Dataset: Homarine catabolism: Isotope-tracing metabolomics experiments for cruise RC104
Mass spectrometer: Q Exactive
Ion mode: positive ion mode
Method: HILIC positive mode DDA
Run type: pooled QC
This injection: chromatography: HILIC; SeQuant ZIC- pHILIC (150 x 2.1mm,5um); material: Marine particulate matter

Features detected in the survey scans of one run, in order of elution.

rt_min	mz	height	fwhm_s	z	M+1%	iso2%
14.61	448.8992	1.3e4	16	-	-	-
14.61	73.0403	1.3e4	33	-	-	-
14.61	370.9020	1.3e4	16	-	-	-
14.61	222.9675	1.2e4	31	-	-	-
14.61	164.1282	1.1e4	63	-	-	-
14.61	81.5212	1.0e4	175	-	-	-
14.61	109.1015	1.0e4	21	-	-	-
14.61	584.9120	9.9e3	15	-	-	-
14.61	247.0245	9.6e3	30	-	-	-
14.61	391.0467	9.6e3	9	-	-	-
14.61	269.9261	8.5e3	11	-	-	-
14.61	144.1019	7.3e3	15	-	-	-
14.61	125.0823	7.2e3	66	-	-	-
14.63	368.9423	6.8e4	17	-	-	-
14.63	880.4884	6.5e4	10	1	60	-
14.63	367.9708	5.5e4	17	-	-	-
14.63	345.9886	4.4e4	13	-	-	-
14.63	276.0529	3.3e4	15	-	-	-
14.63	596.9935	3.2e4	12	-	-	-
14.63	177.9481	2.7e4	34	-	-	-
14.63	235.9504	2.7e4	26	-	-	-
14.63	690.9704	2.4e4	8	-	-	-
14.63	367.9584	2.4e4	19	-	-	-
14.63	711.9888	2.3e4	12	-	-	-
14.63	103.0507	2.2e4	23	-	-	-
14.63	765.9929	2.0e4	10	1	47	-
14.63	231.9947	1.8e4	11	-	-	-
14.63	464.8766	1.6e4	19	-	-	-
14.63	252.0132	1.4e4	13	-	-	-
14.63	485.8956	1.4e4	17	-	-	-
14.63	699.9064	1.3e4	15	-	-	-
14.63	395.9514	1.3e4	19	-	-	-
14.63	880.9874	1.2e4	13	-	-	-
14.63	827.9460	1.2e4	15	-	-	-
14.63	651.0000	1.1e4	15	-	-	-
14.63	142.1227	1.1e4	15	-	-	-
14.63	220.0237	1.1e4	27	-	-	-
14.63	124.0967	1.1e4	9	-	-	-
14.63	579.8705	1.0e4	13	-	-	-
14.63	355.3682	9.8e3	40	-	-	-
14.63	179.9811	9.3e3	9	-	-	-
14.63	260.9984	9.2e3	27	-	-	-
14.63	484.9607	8.7e3	8	-	-	-
14.63	170.0270	8.6e3	59	-	-	-
14.63	279.9608	8.4e3	16	-	-	-
14.63	190.0498	7.3e3	27	-	-	-
14.63	90.0555	7.1e3	60	-	-	-
14.63	179.0638	6.9e3	61	-	-	-
14.65	94.5460	7.1e4	99	-	-	-
14.65	765.4945	6.9e4	13	1	69	25
14.65	364.0140	4.9e4	12	-	-	-
14.65	826.8852	4.8e4	13	-	-	-
14.65	60.0582	4.6e4	30	-	-	-
14.65	812.9040	4.4e4	12	-	-	-
14.65	249.0183	4.2e4	13	-	-	-
14.65	310.9524	4.1e4	17	-	-	-
14.65	482.9649	4.0e4	21	-	-	-
14.65	577.9719	3.9e4	9	-	-	-
14.65	535.5063	3.6e4	9	1	28	-
14.65	232.9993	2.6e4	11	-	-	-
14.65	469.9186	2.3e4	15	-	-	-
14.65	254.9727	1.6e4	19	-	-	-
14.65	462.9788	1.6e4	13	-	-	-
14.65	823.4907	1.6e4	11	-	-	-
14.65	826.9835	1.3e4	9	-	-	-
14.65	814.9005	1.1e4	16	-	-	-
14.65	337.9612	9.9e3	10	-	-	-
14.65	252.0215	9.2e3	13	-	-	-
14.65	384.9197	9.1e3	12	-	-	-
14.65	101.0350	8.2e3	22	-	-	-
14.65	231.9925	7.8e3	9	-	-	-
14.65	88.0221	7.7e3	21	-	-	-
14.65	409.9391	7.6e3	10	-	-	-
14.65	600.8895	7.1e3	13	-	-	-
14.65	91.5429	6.6e3	17	-	-	-
14.65	715.8829	6.5e3	9	-	-	-
14.67	650.5006	4.7e4	12	1	59	-
14.67	161.0590	4.6e4	13	-	-	-
14.67	179.0097	2.6e4	20	-	-	-
14.67	409.9316	2.5e4	15	-	-	-
14.67	161.9705	1.9e4	31	-	-	-
14.67	123.0489	1.7e4	50	-	-	-
14.67	708.4966	1.5e4	16	-	-	-
14.67	714.9482	1.4e4	12	-	-	-
14.67	132.6324	1.4e4	11	-	-	-
14.67	133.4250	1.3e4	13	-	-	-
14.67	450.8877	1.2e4	20	-	-	-
14.67	625.8399	1.2e4	23	-	-	-
14.67	369.9666	1.0e4	15	-	-	-
14.67	599.9542	1.0e4	13	-	-	-
14.67	392.2874	9.4e3	49	-	-	-
14.70	94.5472	5.2e4	44	-	-	-
14.70	365.0196	3.9e4	13	-	-	-
14.70	318.9913	3.4e4	19	-	-	-
14.70	293.9908	2.4e4	19	-	-	-
14.70	262.0342	2.2e4	21	-	-	-
14.70	811.9075	2.1e4	13	-	-	-
14.70	482.0009	1.7e4	13	-	-	-
14.70	296.9718	1.7e4	20	-	-	-
14.70	111.5411	1.6e4	20	-	-	-
14.70	251.9155	1.5e4	29	-	-	-
14.70	234.1852	1.2e4	47	-	-	-
14.70	228.2322	1.1e4	43	-	-	-
14.70	301.0275	8.0e3	13	-	-	-
14.70	364.0207	7.4e3	8	-	-	-
14.70	184.1808	7.0e3	9	-	-	-
14.72	319.9880	4.5e4	23	-	-	-
14.72	712.9528	3.0e4	17	-	-	-
14.72	335.9642	2.7e4	23	-	-	-
14.72	370.9389	1.4e4	20	-	-	-
14.72	199.1805	1.3e4	46	-	-	-
14.72	268.9509	9.8e3	22	-	-	-
14.72	394.9547	9.6e3	22	-	-	-
14.72	881.9868	8.6e3	12	-	-	-
14.72	193.1336	8.0e3	40	-	-	-
14.72	86.0799	7.5e3	38	-	-	-
14.72	98.0605	7.2e3	19	-	-	-
14.74	264.0134	1.7e4	24	-	-	-
14.74	134.0320	1.6e4	15	-	-	-
14.74	139.9879	1.1e4	38	-	-	-
14.74	240.1423	7.6e3	77	-	-	-
14.74	238.9809	7.2e3	30	-	-	-
14.74	181.1627	7.0e3	49	-	-	-
14.76	263.9941	1.8e4	31	-	-	-
14.76	252.9645	1.4e4	26	-	-	-
14.76	153.9571	1.3e4	26	-	-	-
14.76	296.9348	1.1e4	26	-	-	-
14.76	229.1991	8.7e3	81	-	-	-
14.78	178.1226	9.2e3	11	-	-	-
14.81	339.3449	3.0e4	110	-	-	-
14.81	95.5460	1.2e4	16	-	-	-
14.81	165.1468	9.4e3	97	-	-	-
14.81	153.0507	7.1e3	32	-	-	-
14.83	492.3236	8.1e3	54	-	-	-
14.83	179.9812	8.1e3	10	-	-	-
14.83	230.0845	7.6e3	76	-	-	-
14.85	106.0529	1.4e4	57	-	-	-
14.85	61.0485	1.3e4	31	-	-	-
14.85	151.0965	7.9e3	64	-	-	-
14.88	115.0592	1.0e4	35	-	-	-
14.88	133.0635	7.3e3	36	-	-	-
14.88	767.9721	6.9e3	20	-	-	-
14.90	420.3316	7.4e3	24	-	-	-
14.90	117.1025	7.4e3	128	-	-	-
14.92	204.9950	4.5e4	10	-	-	-
14.92	140.0818	8.8e3	16	-	-	-
14.95	243.2067	7.0e3	21	-	-	-
14.95	134.0965	6.7e3	146	-	-	-
14.97	141.0065	8.9e3	72	-	-	-
14.97	101.0350	7.2e3	117	-	-	-
14.99	95.0496	5.8e4	11	-	-	-
14.99	184.0302	1.1e4	50	-	-	-
14.99	290.2688	8.4e3	223	-	-	-
14.99	815.8623	7.2e3	10	-	-	-
14.99	172.0968	6.5e3	25	-	-	-
15.04	181.0307	2.6e4	10	-	-	-
15.04	494.8686	1.8e4	44	-	-	-
15.04	716.8471	1.2e4	9	-	-	-
15.04	297.0566	1.1e4	25	-	-	-
15.04	551.8727	1.0e4	43	-	-	-
15.04	493.9570	8.3e3	10	-	-	-
15.04	171.1379	7.7e3	9	-	-	-
15.04	117.0661	6.7e3	150	-	-	-
15.06	585.8749	1.7e4	14	-	-	-
15.06	601.8523	1.5e4	24	-	-	-
15.06	343.2954	1.4e4	53	-	-	-
15.06	700.8697	1.4e4	14	-	-	-
15.06	202.0855	1.1e4	7	-	-	-
15.06	257.9323	8.5e3	22	-	-	-
15.09	470.8813	3.5e4	20	-	-	-
15.09	270.1481	3.0e4	9	-	-	-
15.09	189.0903	1.8e4	7	-	-	-
15.09	477.9054	1.6e4	14	-	-	-
15.09	472.8777	1.1e4	13	-	-	-
15.09	195.0251	1.1e4	30	-	-	-
15.09	520.3549	8.9e3	10	-	-	-
15.09	394.9405	8.6e3	13	-	-	-
15.09	422.8983	7.1e3	20	-	-	-
15.11	396.9138	3.4e4	16	1	18	25
15.11	436.8789	1.7e4	13	-	-	-
15.11	516.8505	6.5e3	7	-	-	-
15.14	400.9119	2.2e4	29	-	-	-
15.14	401.8692	1.1e4	19	-	-	-
15.14	371.8647	1.1e4	42	-	-	-
15.14	183.9651	9.4e3	23	-	-	-
15.14	493.8830	9.3e3	26	-	-	-
15.14	475.8365	8.2e3	16	-	-	-
15.14	417.8463	7.3e3	7	-	-	-
15.16	322.9464	3.4e4	25	-	-	-
15.16	420.9012	2.4e4	17	-	-	-
15.16	379.9379	1.7e4	36	-	-	-
15.16	182.0333	1.3e4	9	-	-	-
15.16	262.8878	8.4e3	32	-	-	-
15.16	299.9304	7.0e3	22	-	-	-
15.18	297.8975	2.8e4	29	-	-	-
15.18	384.9341	2.0e4	29	1	35	36
15.18	363.9603	7.0e3	33	-	-	-
15.18	349.9680	6.9e3	42	-	-	-
15.21	142.9386	4.2e4	49	-	-	-
15.21	338.9241	2.3e4	22	-	-	-
